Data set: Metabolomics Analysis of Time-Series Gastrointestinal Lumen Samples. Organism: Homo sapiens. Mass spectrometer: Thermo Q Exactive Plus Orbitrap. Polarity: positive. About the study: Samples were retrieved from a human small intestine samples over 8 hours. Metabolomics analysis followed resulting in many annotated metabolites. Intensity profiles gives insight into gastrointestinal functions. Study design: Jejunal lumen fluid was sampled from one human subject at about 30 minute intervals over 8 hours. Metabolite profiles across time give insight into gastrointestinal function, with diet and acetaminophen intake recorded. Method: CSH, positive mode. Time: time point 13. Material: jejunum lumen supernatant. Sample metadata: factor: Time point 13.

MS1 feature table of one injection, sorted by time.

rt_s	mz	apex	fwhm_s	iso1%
273	196.181	1.7e5	11	-
274	214.110	3.0e5	13	-
274	731.596	1.6e5	3	51
274	214.143	1.5e5	4	-
276	214.031	5.9e5	4	-
276	576.468	4.8e5	4	45
276	618.515	4.3e5	3	32
276	632.531	3.4e5	2	44
276	214.116	1.5e5	5	-
276	540.892	1.4e5	11	-
276	589.463	1.2e5	2	-
276	130.162	1.2e5	6	-
276	214.071	2.8e5	11	-
276	449.339	2.8e5	29	-
276	313.275	1.7e5	3	-
276	466.887	1.3e5	7	-
276	532.459	1.2e5	2	-
277	142.004	4.0e5	17	-
277	214.147	6.8e5	8	-
277	214.037	3.3e5	2	-
277	715.558	1.5e5	2	-
277	278.895	1.6e5	11	-
277	178.123	1.4e5	14	-
278	320.257	2.5e5	54	-
278	214.110	2.3e5	3	-
278	318.242	1.8e5	24	-
278	756.563	5.9e5	3	30
278	801.552	5.1e5	3	51
278	734.581	4.5e5	3	42
278	429.242	4.4e5	13	-
278	782.551	2.0e5	2	-
278	796.599	1.9e5	3	64
278	960.666	1.3e5	4	-
278	608.879	1.2e5	3	-
278	488.874	1.2e5	5	-
278	965.621	1.2e5	3	-
280	135.102	7.1e5	8	-
280	791.532	4.0e5	4	49
280	723.520	2.3e5	4	39
280	813.513	2.1e5	4	64
